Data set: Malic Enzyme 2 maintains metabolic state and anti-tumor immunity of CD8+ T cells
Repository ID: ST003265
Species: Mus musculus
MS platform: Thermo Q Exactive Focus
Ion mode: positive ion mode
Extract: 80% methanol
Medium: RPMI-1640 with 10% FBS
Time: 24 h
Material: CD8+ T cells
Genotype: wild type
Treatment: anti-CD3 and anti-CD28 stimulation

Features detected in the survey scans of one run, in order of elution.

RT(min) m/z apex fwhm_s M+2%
7.57 875.072 1.7e6 210 -
7.57 701.560 9.3e5 9 -
7.57 703.576 5.1e5 11 10
7.57 873.576 3.5e5 129 -
7.60 579.560 1.1e5 36 -
7.63 906.746 1.4e5 19 -
7.66 871.078 1.2e6 212 -
7.66 876.573 2.0e5 128 -
7.67 555.056 1.4e6 214 -
7.67 819.074 3.6e5 148 -
7.67 365.550 3.6e5 182 -
7.67 715.564 3.0e5 163 -
7.67 714.546 2.8e5 101 -
7.67 167.093 1.8e5 11 -
7.67 654.073 1.2e5 130 -
7.69 877.069 8.6e5 198 -
7.69 418.553 7.3e5 201 -
7.69 420.550 5.6e5 184 -
7.69 675.544 3.2e5 6 -
7.69 715.545 3.0e5 213 -
7.69 326.378 2.4e5 10 -
7.69 740.567 1.9e5 37 -
7.69 793.570 1.8e5 76 -
7.69 713.108 1.1e5 214 -
7.71 549.065 4.0e5 169 -
7.71 673.528 2.2e5 5 -
7.72 607.060 8.8e5 214 -
7.72 100.112 8.0e5 67 -
7.72 447.052 5.4e5 195 -
7.72 714.565 4.9e5 171 -
7.72 823.068 2.2e5 113 -
7.72 274.274 2.0e5 22 -
7.74 710.071 1.4e6 208 -
7.74 336.053 1.1e6 211 -
7.74 285.047 8.7e5 233 -
7.74 332.331 5.7e5 7 -
7.74 417.555 5.5e5 207 -
7.74 712.568 4.0e5 192 -
7.74 557.053 3.1e5 203 -
7.74 551.560 2.1e5 150 -
